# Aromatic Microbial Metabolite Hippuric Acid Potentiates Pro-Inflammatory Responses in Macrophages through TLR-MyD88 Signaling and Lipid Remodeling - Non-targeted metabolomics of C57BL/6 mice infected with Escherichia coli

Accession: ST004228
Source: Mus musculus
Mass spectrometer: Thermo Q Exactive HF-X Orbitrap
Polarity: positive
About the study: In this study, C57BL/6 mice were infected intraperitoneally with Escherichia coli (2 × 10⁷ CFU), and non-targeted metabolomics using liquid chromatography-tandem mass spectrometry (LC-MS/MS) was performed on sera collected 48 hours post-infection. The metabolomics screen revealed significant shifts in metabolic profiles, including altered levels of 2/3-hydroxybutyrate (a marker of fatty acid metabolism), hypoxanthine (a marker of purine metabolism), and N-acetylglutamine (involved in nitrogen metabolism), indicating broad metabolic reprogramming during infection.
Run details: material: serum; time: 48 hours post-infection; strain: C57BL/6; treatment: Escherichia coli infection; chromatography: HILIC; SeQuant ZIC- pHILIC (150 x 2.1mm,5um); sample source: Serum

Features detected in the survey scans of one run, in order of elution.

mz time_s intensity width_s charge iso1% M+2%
675.0063 815 2.5e5 10 - - -
499.0416 816 1.2e6 15 - - -
749.8950 816 5.4e5 19 - - -
749.8444 816 3.6e5 12 - - -
345.0593 816 2.6e5 12 - - -
744.4911 817 3.3e5 17 - - -
253.0234 817 3.0e5 52 - - -
735.7261 817 2.9e5 17 - - -
194.0851 818 5.1e6 87 - - -
132.0771 818 1.2e6 5 - - -
652.4325 820 6.3e5 23 - - -
682.1788 820 3.4e5 16 - - -
652.5184 820 3.4e5 10 - - -
726.4701 820 3.0e5 10 - - -
652.2582 823 5.1e5 8 - - -
682.1335 823 4.1e5 9 - - -
59.0607 824 4.3e6 8 - - -
176.9674 826 3.4e5 26 - - -
625.1228 827 3.7e5 20 - - -
726.3448 827 2.7e5 7 - - -
625.2489 828 5.8e5 5 - - -
735.5364 828 3.3e5 22 - - -
625.0818 831 2.8e5 14 - - -
749.9949 833 3.5e5 10 - - -
682.0428 833 3.2e5 11 - - -
749.8956 834 3.6e5 9 - - -
160.0761 836 3.5e6 35 1 11 -
726.2206 836 3.5e5 9 - - -
711.5160 836 2.5e5 7 - - -
176.9762 837 3.4e5 37 - - -
683.6193 837 2.8e5 8 - - -
682.0884 838 4.2e5 11 - - -
692.5073 838 4.0e5 6 - - -
175.1233 838 3.3e5 6 - - -
652.5201 840 4.7e5 9 - - -
714.2345 840 4.6e5 29 - - -
175.1147 840 3.8e5 6 - - -
681.9971 841 7.2e5 15 - - -
749.7968 841 3.0e5 15 - - -
692.3307 841 2.8e5 46 - - -
122.0815 842 5.0e6 36 - - -
158.0928 842 4.9e5 15 - - -
682.0441 842 4.0e5 8 - - -
714.5210 842 2.9e5 23 - - -
184.1307 842 2.5e5 15 - - -
116.0709 843 1.1e6 17 - - -
176.1166 843 1.0e6 14 - - -
714.4252 843 6.2e5 15 - - -
130.0979 843 5.6e5 15 - - -
714.2823 843 4.3e5 27 - - -
184.1244 844 1.0e6 12 - - -
728.8092 844 2.7e5 38 - - -
744.4917 844 2.7e5 17 - - -
714.4737 845 5.0e5 18 - - -
175.1152 845 4.4e5 12 - - -
692.2131 845 2.8e5 14 - - -
386.2074 845 2.7e5 14 - - -
749.9464 846 5.1e5 14 - - -
625.1644 846 4.6e5 6 - - -
652.4327 848 2.7e5 11 - - -
194.0851 849 5.0e6 18 - - -
681.8141 849 2.7e5 10 - - -
714.3780 850 5.5e5 8 - - -
59.0607 853 4.8e6 35 - - -
735.5389 853 3.3e5 6 - - -
552.8459 854 6.5e5 127 - - -
749.9953 854 4.8e5 6 - - -
176.9677 854 4.1e5 33 - - -
652.5196 854 3.7e5 25 - - -
714.1389 855 2.9e5 7 - - -
625.0817 858 5.5e5 11 - - -
714.5201 859 4.9e5 7 - - -
735.6008 859 3.0e5 14 - - -
735.6638 862 3.3e5 16 - - -
683.6779 862 2.4e5 8 - - -
735.7884 863 2.5e5 14 - - -
194.0851 866 4.8e6 10 - - -
681.9494 866 7.4e5 7 - - -
682.1341 866 5.2e5 24 - - -
735.4761 866 2.9e5 12 - - -
652.1716 869 2.9e5 19 - - -
59.0607 870 5.3e6 10 1 3 -
625.1227 871 3.1e5 7 - - -
681.9065 872 7.0e5 6 - - -
652.3453 872 3.9e5 25 - - -
176.9672 872 3.5e5 45 - - -
411.9187 872 2.8e5 251 - - -
271.9756 872 2.5e5 252 - - -
714.3297 874 6.5e5 6 - - -
394.8921 874 5.7e5 129 - - -
254.9490 874 4.6e5 288 - - -
625.2059 874 4.1e5 9 - - -
681.8147 874 3.3e5 6 - - -
692.3903 874 2.4e5 26 - - -
714.3770 876 3.9e5 10 - - -
59.0607 877 5.5e6 20 - - -
714.1881 877 3.2e5 11 - - -
122.0815 878 5.7e6 15 - - -
682.0895 878 3.9e5 12 - - -
682.1336 879 3.5e5 8 - - -
625.2895 880 2.8e5 18 - - -
652.2587 885 3.6e5 17 - - -
212.0910 886 3.2e5 8 - - -
600.2381 886 2.4e5 9 - - -
625.1646 888 2.9e5 12 - - -
735.6646 888 2.8e5 17 - - -
652.4333 889 2.4e5 8 - - -
172.0972 891 2.4e5 258 - - -
220.1827 892 2.8e5 11 - - -
681.9974 893 6.3e5 6 - - -
194.0850 895 5.7e6 7 - - -
681.8611 895 3.4e5 12 - - -
749.9950 895 3.1e5 12 - - -
625.0804 895 3.1e5 7 - - -
115.9644 895 2.5e5 177 - - -
212.0896 896 4.7e5 43 - - -
714.4738 897 4.7e5 9 - - -
652.5193 899 3.4e5 10 - - -
692.2125 901 3.0e5 9 - - -
682.0431 902 4.3e5 8 - - -
749.8956 902 2.6e5 62 - - -
749.8442 902 2.6e5 10 - - -
196.0808 904 2.9e5 198 - - -
652.4320 904 2.9e5 14 - - -
651.5624 905 2.9e5 6 - - -
714.2349 908 2.5e5 14 - - -
735.4758 909 3.7e5 14 - - -
681.7685 909 2.4e5 14 - - -
714.3292 910 3.8e5 22 - - -
714.4732 910 2.6e5 22 - - -
59.0607 911 4.1e6 5 - - -
692.3894 912 3.3e5 5 - - -
681.8153 914 5.0e5 11 - - -
652.4764 916 3.4e5 14 - - -
210.0801 916 2.6e5 99 - - -
118.0866 917 5.4e6 93 - - -
374.9054 917 5.1e5 285 - - -
681.9966 918 3.3e5 14 - - -
225.1320 919 2.9e5 336 - - -
735.6006 921 3.5e5 19 - - -
714.3776 922 4.2e5 22 - - -
735.4129 922 3.1e5 15 - - -
652.4325 922 2.5e5 7 - - -
114.0917 923 4.8e6 292 - - -
212.0909 923 5.2e5 30 - - -
164.0673 925 4.3e5 301 - - -
176.9673 928 3.5e5 33 - - -
735.4760 928 3.2e5 8 - - -
256.1660 928 2.6e5 258 - - -
212.0901 929 5.7e5 49 - - -
259.9670 929 3.7e5 214 - - -
214.9276 929 2.9e5 131 - - -
681.9069 930 4.8e5 6 - - -
726.2825 930 4.0e5 16 - - -
193.1341 930 3.2e5 129 - - -
692.5073 930 2.5e5 12 - - -
172.1336 931 2.3e6 488 - - -
213.0953 931 3.8e5 92 - - -
158.9865 931 3.2e5 220 - - -
692.3897 931 2.9e5 8 - - -
652.3892 933 4.1e5 18 - - -
376.8939 933 3.0e5 131 - - -
123.0406 935 1.2e6 296 - - -
135.1019 936 4.4e6 34 - - -
652.3450 936 3.0e5 25 - - -
681.8153 936 2.7e5 18 - - -
128.0709 937 2.5e5 212 - - -
118.0866 938 5.5e6 15 - - -
88.0760 938 4.8e6 287 - - -
735.5383 939 3.0e5 43 - - -
123.0848 939 2.5e5 147 - - -
235.9669 940 6.5e5 185 - - -
652.2584 942 2.8e5 14 - - -
122.0815 943 6.0e6 6 - - -
212.1016 943 5.2e5 41 - - -
176.9764 943 3.2e5 19 - - -
374.9177 945 2.4e6 79 - - -
550.8823 945 7.0e5 127 - - -
276.9310 945 3.2e5 11 - - -
396.8878 945 3.2e5 11 - - -
572.8641 946 6.4e5 7 - - -
396.8998 947 1.9e6 9 - - -
594.8460 947 5.1e5 7 - - -
302.9761 947 2.7e5 11 - - -
220.9356 948 4.8e6 6 - - -
64.0161 948 3.1e6 5 - - -
418.8816 948 1.3e6 8 - - -
616.8280 948 3.5e5 7 - - -
692.3307 948 3.3e5 15 - - -
440.8637 950 1.3e6 7 - - -
462.8456 950 1.0e6 7 - - -
638.8101 950 3.2e5 6 - - -
660.7926 950 2.6e5 6 - - -
682.7743 950 2.5e5 5 - - -
484.8276 951 3.9e5 8 - - -
546.8282 951 2.8e5 7 - - -
62.9820 952 2.2e6 5 - - -
175.1194 952 3.9e5 21 - - -
203.2235 954 2.7e5 46 - - -
242.9176 956 4.5e6 12 - - -
